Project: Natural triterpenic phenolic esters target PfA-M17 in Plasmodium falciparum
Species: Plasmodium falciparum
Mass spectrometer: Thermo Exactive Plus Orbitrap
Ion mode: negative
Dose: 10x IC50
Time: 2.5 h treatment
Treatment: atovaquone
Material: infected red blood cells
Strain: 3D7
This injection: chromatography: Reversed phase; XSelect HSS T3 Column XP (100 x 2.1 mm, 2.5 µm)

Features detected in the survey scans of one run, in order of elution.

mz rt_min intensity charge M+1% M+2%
411.321 18.25 6.7e5 1 33 -
471.342 18.25 6.2e5 1 21 -
438.284 18.25 4.0e5 - - -
397.305 18.26 1.3e6 1 25 -
328.284 18.26 9.9e5 1 19 -
555.326 18.26 7.4e5 1 31 -
529.420 18.26 4.8e5 1 35 -
420.274 18.26 4.7e5 - - -
439.316 18.27 2.7e6 1 26 -
412.269 18.27 5.5e5 1 26 -
421.306 18.28 2.9e6 1 27 -
286.237 18.28 1.1e6 1 18 -
593.378 18.28 7.6e5 1 31 -
425.337 18.28 6.7e5 1 33 -
284.149 18.28 1.0e6 1 18 -
283.154 18.28 8.4e5 - - -
252.196 18.28 6.1e5 - - -
354.263 18.28 4.3e5 - - -
481.399 18.28 3.7e5 - - -
468.306 18.29 2.7e6 1 25 -
452.311 18.30 1.2e6 - - -
270.164 18.30 5.9e5 - - -
506.358 18.30 5.1e5 1 31 -
340.284 18.30 4.9e5 - - -
327.264 18.30 4.4e5 - - -
536.368 18.31 1.1e6 1 33 -
436.316 18.31 5.5e5 1 28 -
269.087 18.31 5.2e5 - - -
355.295 18.31 4.6e5 - - -
315.264 18.31 4.5e5 - - -
520.373 18.32 4.0e5 - - -
428.311 18.33 2.1e6 1 24 -
301.212 18.33 1.4e6 - - -
383.290 18.33 8.8e5 1 22 -
293.186 18.33 6.7e5 - - -
345.194 18.33 4.1e5 - - -
251.175 18.34 3.3e6 1 15 -
262.180 18.34 3.9e5 - - -
399.357 18.36 2.1e6 1 24 -
296.222 18.36 1.6e6 1 19 -
453.441 18.36 1.3e6 1 28 -
373.233 18.36 9.1e5 1 24 -
299.197 18.36 7.2e5 - - -
349.189 18.36 4.1e5 - - -
509.321 18.37 7.6e5 1 25 -
556.358 18.37 6.5e5 1 26 -
481.326 18.38 1.6e6 1 29 -
526.420 18.38 8.7e5 1 30 -
566.451 18.38 5.1e5 1 33 -
387.321 18.38 3.7e5 - - -
469.326 18.39 2.1e6 1 26 -
523.337 18.39 2.1e6 1 31 -
298.191 18.39 4.9e5 - - -
299.268 18.41 3.3e6 1 18 -
311.196 18.41 2.0e6 1 18 -
454.279 18.41 1.6e6 1 26 -
595.394 18.41 1.2e6 1 34 -
525.352 18.42 3.8e6 1 30 4
399.321 18.42 1.7e6 1 25 -
456.295 18.42 1.4e6 1 28 -
526.337 18.42 1.2e6 1 27 -
541.383 18.42 1.1e6 1 28 -
470.310 18.42 5.3e5 - - -
472.326 18.42 5.1e5 - - -
528.352 18.43 3.5e6 1 32 4
527.368 18.43 2.0e6 1 33 -
334.178 18.43 9.6e5 1 19 33
553.384 18.43 5.4e5 1 36 -
596.425 18.43 4.9e5 1 36 -
261.196 18.43 4.7e5 - - -
545.378 18.43 4.4e5 - - -
458.311 18.43 3.9e5 - - -
459.295 18.43 3.7e5 - - -
529.383 18.43 1.5e6 1 30 -
542.379 18.43 4.7e5 - - -
526.384 18.44 3.3e6 1 31 6
598.441 18.44 2.9e6 1 33 7
528.399 18.44 4.4e5 1 33 -
339.300 18.44 3.8e5 - - -
387.285 18.45 9.5e5 1 24 -
294.243 18.45 5.7e5 - - -
298.273 18.46 3.8e6 1 19 -
266.139 18.46 2.1e6 1 16 -
335.209 18.46 1.3e6 1 18 34
601.405 18.46 5.1e5 1 37 -
367.295 18.48 1.6e6 1 21 -
401.337 18.48 6.8e5 1 24 -
368.315 18.48 4.6e5 - - -
584.498 18.48 4.6e5 - - -
527.415 18.48 4.0e5 - - -
318.190 18.49 5.0e5 - - -
485.321 18.49 4.6e5 - - -
319.214 18.50 5.0e5 - - -
356.206 18.51 3.3e6 1 18 -
581.415 18.51 1.7e6 1 31 -
283.238 18.51 8.3e5 1 20 -
285.181 18.51 7.2e5 - - -
510.342 18.51 4.8e5 - - -
512.357 18.51 4.5e5 - - -
297.170 18.51 4.2e5 - - -
510.389 18.52 2.1e6 1 31 -
492.331 18.52 9.6e5 1 28 -
551.404 18.52 4.4e5 - - -
332.222 18.52 4.2e5 - - -
256.191 18.52 4.0e5 - - -
553.420 18.52 3.9e5 - - -
569.415 18.53 4.1e5 - - -
636.493 18.53 4.1e5 - - -
573.405 18.54 2.9e6 1 39 7
318.183 18.54 2.3e6 1 17 32
567.472 18.54 2.2e6 1 31 -
511.373 18.54 2.1e6 1 30 -
370.258 18.54 1.8e6 - - -
565.420 18.54 1.5e6 1 30 -
551.368 18.54 1.0e6 1 35 -
579.399 18.54 8.5e5 1 28 -
572.409 18.54 7.7e5 - - -
583.467 18.54 6.2e5 1 35 -
253.167 18.54 5.5e5 - - -
523.373 18.55 3.0e6 1 31 -
547.409 18.55 3.0e6 1 35 6
539.368 18.55 1.2e6 1 27 -
493.363 18.55 6.7e5 1 30 -
583.430 18.56 1.6e6 1 30 -
326.213 18.56 8.9e5 1 19 -
426.321 18.56 8.3e5 1 22 -
331.238 18.56 4.7e5 - - -
266.175 18.57 3.5e6 1 15 -
294.206 18.58 1.0e6 1 19 -
337.285 18.58 9.2e5 1 24 -
292.154 18.58 3.7e5 - - -
252.196 18.59 1.1e6 1 16 -
362.217 18.60 1.3e6 1 20 -
338.173 18.60 4.0e5 - - -
267.170 18.60 3.7e5 - - -
329.243 18.61 3.9e6 1 18 -
525.389 18.61 2.1e6 1 27 -
269.186 18.61 1.4e6 1 14 -
529.347 18.61 1.4e6 1 30 -
352.188 18.61 5.5e5 - - -
362.196 18.61 5.4e5 - - -
479.347 18.61 3.9e5 - - -
559.394 18.62 1.2e6 1 29 -
299.196 18.62 8.4e5 - - -
269.222 18.62 5.1e5 - - -
284.186 18.63 3.7e6 1 16 -
545.379 18.63 1.5e6 1 32 -
353.279 18.63 1.5e6 1 25 -
542.415 18.63 9.7e5 1 30 -
305.186 18.63 7.2e5 - - -
401.300 18.63 6.0e5 - - -
279.159 18.63 5.3e5 - - -
455.347 18.64 3.3e6 1 28 -
284.149 18.64 3.2e6 1 17 -
304.192 18.64 2.3e6 1 14 -
471.342 18.64 1.4e6 1 26 -
264.159 18.64 8.6e5 - - -
485.358 18.64 6.3e5 - - -
527.441 18.64 4.1e5 - - -
312.180 18.65 3.8e6 1 17 -
312.217 18.65 3.7e6 1 19 -
369.274 18.65 1.7e6 1 19 -
365.243 18.65 1.4e6 1 25 -
456.295 18.65 1.3e6 1 22 -
497.430 18.65 1.2e6 1 32 -
267.159 18.65 1.1e6 - - -
331.222 18.65 9.9e5 - - -
292.191 18.65 7.4e5 - - -
517.383 18.65 5.9e5 - - -
390.284 18.65 5.1e5 - - -
250.144 18.65 4.8e5 - - -
522.353 18.65 4.6e5 - - -
527.404 18.65 4.6e5 - - -
269.138 18.65 3.8e5 - - -
334.222 18.66 3.1e6 1 19 -
413.300 18.66 1.1e6 1 25 -
475.337 18.66 1.1e6 1 25 -
589.477 18.66 9.6e5 1 39 -
434.310 18.66 9.2e5 - - -
501.353 18.66 7.8e5 - - -
409.342 18.66 7.2e5 - - -
251.175 18.66 6.3e5 - - -
251.139 18.66 4.2e5 - - -
531.436 18.67 3.7e6 1 32 -
474.353 18.67 2.4e6 1 30 -
328.175 18.67 1.4e6 1 20 -
292.175 18.67 1.3e6 - - -
294.217 18.67 1.1e6 - - -
411.321 18.67 7.1e5 - - -
423.321 18.67 6.0e5 - - -
547.430 18.67 5.8e5 - - -
529.384 18.67 5.6e5 - - -
462.306 18.67 5.0e5 - - -
416.300 18.67 3.9e5 - - -
252.159 18.68 2.2e6 1 15 -
291.170 18.68 9.9e5 - - -
469.363 18.68 9.9e5 1 30 -
457.327 18.68 8.7e5 - - -
619.451 18.68 6.5e5 - - -
474.306 18.68 5.6e5 - - -
